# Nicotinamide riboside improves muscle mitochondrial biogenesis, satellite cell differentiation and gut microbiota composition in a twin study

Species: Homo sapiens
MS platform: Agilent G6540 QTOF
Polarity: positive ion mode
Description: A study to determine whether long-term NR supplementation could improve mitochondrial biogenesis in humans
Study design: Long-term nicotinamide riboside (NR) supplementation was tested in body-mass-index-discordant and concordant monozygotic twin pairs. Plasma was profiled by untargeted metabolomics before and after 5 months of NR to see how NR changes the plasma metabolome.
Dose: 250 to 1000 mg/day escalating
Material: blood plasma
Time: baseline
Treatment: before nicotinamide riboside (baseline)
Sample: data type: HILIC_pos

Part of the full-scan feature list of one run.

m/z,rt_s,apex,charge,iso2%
181.168,187,7.1e2,-,-
142.097,187,6.2e2,-,-
585.474,187,4.8e2,-,-
885.544,187,4.0e2,-,-
453.397,188,8.1e2,-,-
382.381,188,7.1e2,-,-
62.929,188,4.3e2,-,-
352.321,188,4.1e2,-,-
347.312,188,3.7e2,-,-
86.908,188,1.3e3,-,-
125.938,188,7.7e2,-,-
229.195,188,5.9e2,-,-
615.486,188,5.9e2,-,-
114.055,189,9.3e2,-,-
202.180,189,4.6e2,-,-
155.119,189,3.8e2,-,-
322.286,189,7.0e2,-,-
378.323,189,5.8e2,-,-
702.540,189,5.1e2,-,-
538.539,189,4.8e2,-,-
208.169,189,4.5e2,-,-
193.143,189,4.3e2,-,-
410.347,189,3.7e2,-,-
243.287,190,1.0e3,-,-
203.064,190,7.2e2,-,-
239.148,190,7.1e2,-,-
316.320,190,6.6e2,-,-
251.184,190,5.1e2,-,-
289.294,190,4.7e2,-,-
659.511,190,4.4e2,-,-
212.144,191,1.1e3,-,-
382.375,191,5.9e2,-,-
131.163,191,4.1e2,-,-
391.285,191,4.1e2,-,-
349.292,191,4.0e2,-,-
90.935,191,7.3e2,-,-
282.279,191,6.9e2,-,-
199.180,191,5.2e2,-,-
288.088,191,4.1e2,-,-
157.170,191,3.7e2,-,-
351.331,192,4.1e2,-,-
358.094,192,3.8e2,-,-
206.190,192,6.0e2,-,-
89.060,192,5.4e2,-,-
158.068,192,5.4e2,-,-
195.185,192,5.1e2,-,-
758.565,192,4.0e2,-,-
365.346,192,4.0e2,-,-
144.102,193,1.9e3,-,-
577.517,193,6.4e2,-,-
60.081,193,6.1e2,-,-
541.450,193,5.8e2,-,-
688.518,193,3.9e2,-,-
267.226,193,3.7e2,-,-
575.505,194,5.8e2,-,-
208.133,194,4.4e2,-,-
520.339,194,4.2e2,-,-
396.358,194,4.6e2,-,-
157.133,194,4.6e2,-,-
230.185,195,6.7e2,-,-
114.065,195,6.2e2,-,-
190.912,195,1.2e3,-,-
189.053,195,9.7e2,-,-
199.130,195,5.5e2,-,-
242.224,195,4.1e2,-,-
358.835,196,1.3e3,-,-
274.873,196,1.1e3,-,-
610.718,196,1.1e3,-,-
526.757,196,1.1e3,-,-
266.153,196,9.9e2,-,-
422.304,196,8.6e2,-,-
376.299,196,8.2e2,-,-
466.294,196,7.8e2,-,-
694.682,196,7.1e2,-,-
162.128,196,4.2e2,-,-
701.410,197,1.0e3,1,-
778.639,197,7.0e2,-,-
280.819,197,4.8e2,-,-
280.237,197,4.6e2,-,-
862.605,197,4.2e2,-,-
213.195,197,4.1e2,-,-
612.717,197,3.9e2,-,-
603.524,197,3.7e2,-,-
798.612,197,1.0e3,-,-
575.491,197,9.3e2,-,-
376.807,197,8.8e2,-,-
714.651,197,6.9e2,-,-
227.171,197,6.4e2,-,-
462.765,197,5.9e2,-,-
963.537,198,1.1e3,-,-
1257.403,198,8.4e2,-,-
922.558,198,6.1e2,-,-
837.592,198,4.0e2,-,-
373.254,198,3.9e2,-,-
1384.343,199,2.0e3,1,64
1382.344,199,1.6e3,1,-
1298.382,199,1.5e3,1,-
429.297,199,1.5e3,-,-
1466.304,199,1.1e3,1,-
1005.516,199,9.8e2,-,-
1304.377,199,4.6e2,-,-
968.529,199,3.7e2,-,-
1130.461,199,2.0e3,-,-
1552.269,199,1.4e3,1,77
547.361,199,1.3e3,-,-
1089.478,199,7.6e2,1,-
1425.327,199,6.5e2,1,-
635.413,199,5.7e2,-,-
1509.284,199,5.5e2,-,-
1593.246,199,5.3e2,1,94
1340.357,199,5.1e2,-,-
1092.482,199,5.1e2,-,-
374.808,200,1.9e3,-,-
156.042,200,1.8e3,-,-
503.335,200,1.8e3,1,-
1214.421,200,1.8e3,1,-
1468.305,200,1.8e3,1,64
517.350,200,1.1e3,-,-
577.371,200,8.3e2,-,-
1258.403,200,7.8e2,1,41
1341.361,200,7.8e2,1,99
921.558,200,7.4e2,-,-
1428.326,200,5.7e2,-,-
1510.782,200,5.4e2,2,-
592.388,200,4.9e2,-,-
1136.458,200,4.6e2,-,-
126.921,200,4.5e2,-,-
277.107,200,4.1e2,-,-
1220.415,200,4.0e2,-,-
923.554,200,3.8e2,-,-
415.282,200,2.1e3,1,-
1302.380,200,1.3e3,-,-
966.535,200,1.2e3,-,-
1173.438,200,1.1e3,1,-
473.324,200,9.8e2,1,-
879.578,200,9.7e2,-,-
561.378,200,9.1e2,1,-
1550.269,200,8.6e2,1,-
533.345,200,7.8e2,-,-
1172.442,200,4.8e2,-,-
1468.809,200,4.4e2,2,-
797.617,200,4.2e2,-,-
81.171,200,4.1e2,-,-
1426.821,200,4.0e2,2,-
576.498,200,3.9e2,-,-
371.256,201,1.7e3,1,-
1218.420,201,1.3e3,-,-
385.271,201,1.3e3,-,-
1131.456,201,1.1e3,-,-
1006.516,201,9.3e2,-,-
630.691,201,8.0e2,-,-
1510.284,201,7.5e2,1,-
1004.519,201,5.6e2,-,-
1300.884,201,4.6e2,-,-
1472.304,201,4.2e2,-,-
1052.499,201,4.1e2,-,-
1258.908,201,3.8e2,2,-
1050.496,202,1.3e3,-,-
445.292,202,1.1e3,-,-
546.727,202,9.2e2,-,-
1091.478,202,6.8e2,-,-
920.561,202,6.6e2,-,-
605.402,202,5.3e2,-,-
1344.357,202,4.7e2,1,-
1556.267,202,4.7e2,-,-
1216.918,202,4.5e2,-,-
518.351,202,4.0e2,-,-
1553.765,202,3.8e2,-,-
196.074,202,9.8e2,-,-
460.311,202,7.0e2,-,-
233.079,202,5.0e2,-,-
401.266,203,1.1e3,-,-
591.388,203,9.1e2,-,-
489.319,203,9.1e2,-,-
784.590,203,7.8e2,-,-
357.240,203,6.9e2,-,-
265.131,203,6.9e2,-,-
870.544,203,6.2e2,-,-
679.435,203,4.0e2,-,-
430.301,203,3.9e2,-,-
158.154,204,4.4e2,-,-
859.571,205,2.1e3,-,-
861.569,205,1.7e3,-,-
840.638,205,1.6e3,-,-
880.501,205,1.5e3,-,-
857.574,205,1.3e3,-,-
901.428,205,1.3e3,-,-
836.646,205,1.2e3,-,-
842.636,205,1.1e3,-,-
884.494,205,1.1e3,-,-
821.708,205,1.1e3,-,-
924.356,205,1.0e3,-,-
882.499,205,1.0e3,-,-
922.359,205,1.0e3,-,-
903.427,205,9.5e2,-,-
945.286,205,9.2e2,-,-
227.168,205,9.1e2,-,-
364.343,205,8.8e2,-,-
782.282,205,8.6e2,-,-
878.502,205,8.6e2,-,-
